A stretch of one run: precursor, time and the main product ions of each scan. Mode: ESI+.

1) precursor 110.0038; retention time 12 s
79.0646		80
82.0085		718
83.0085		74
85.0197		67
86.9870		680
87.9888		115
96.9816		115
100.0187		1000
101.0185		64
104.9967		542
110.0033		458

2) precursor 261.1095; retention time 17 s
136.0536		73
149.0462		73
172.0573		56
191.0289		59
207.0054		54
218.8244		48
237.0347		62
237.9626		76
249.0344		107
261.1090		1000

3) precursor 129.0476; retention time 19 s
84.0366		396
101.0662		32
102.0074		27
102.0488		40
106.9687		29
116.9834		38
123.0356		41
129.0479		1000

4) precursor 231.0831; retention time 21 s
100.0715		143
160.9912		268
171.0831		188
174.9827		250
191.1399		170
194.0854		179
200.1018		188
205.9739		179
207.0061		161
209.0604		268
231.0824		1000

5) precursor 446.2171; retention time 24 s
86.0918		69
132.0979		1000
133.1026		88
163.0760		88
176.0123		106
233.0708		97
260.0299		112
261.1083		75
266.9418		97
318.0393		81
321.9021		103
350.0429		72
365.1361		131
378.0844		69

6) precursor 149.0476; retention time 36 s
79.0122		484
97.9906		266
105.0298		1000
128.0135		375
130.9942		312

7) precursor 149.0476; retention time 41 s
105.0284		1000
115.9957		246
131.0683		493

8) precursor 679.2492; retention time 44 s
324.9646		89
327.0792		98
337.1016		89
337.1430		71
338.1051		101
365.1363		1000
366.1457		252
392.9370		80
505.0670		71
527.9204		80
561.8114		89
576.0951		71
586.7886		74
622.0072		68

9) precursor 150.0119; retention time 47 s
89.9245		146
105.0323		225
108.9835		159
131.9989		166
150.0112		1000

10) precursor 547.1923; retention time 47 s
233.0656		131
233.0882		148
234.0832		50
337.1025		1000
337.6740		73
338.1118		131
382.9795		65
392.9336		55
438.8357		63
448.8508		53
450.8567		68
475.5085		55
501.7522		50
516.7996		65

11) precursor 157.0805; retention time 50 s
117.9598		58
124.9996		117
125.9589		32
126.9534		60
133.9501		39
133.9625		53
142.9801		63
150.9859		35
157.0816		1000

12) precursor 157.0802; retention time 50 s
97.0578		73
98.9751		68
106.9865		94
115.9600		48
125.0022		73
128.9462		78
132.9779		53
133.9777		81
138.9722		48
142.9854		86
148.9887		84
157.0807		1000

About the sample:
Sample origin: Homo sapiens
MS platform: maXis
Clinical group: healthy
Material: feces
Data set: DrugMetabolism
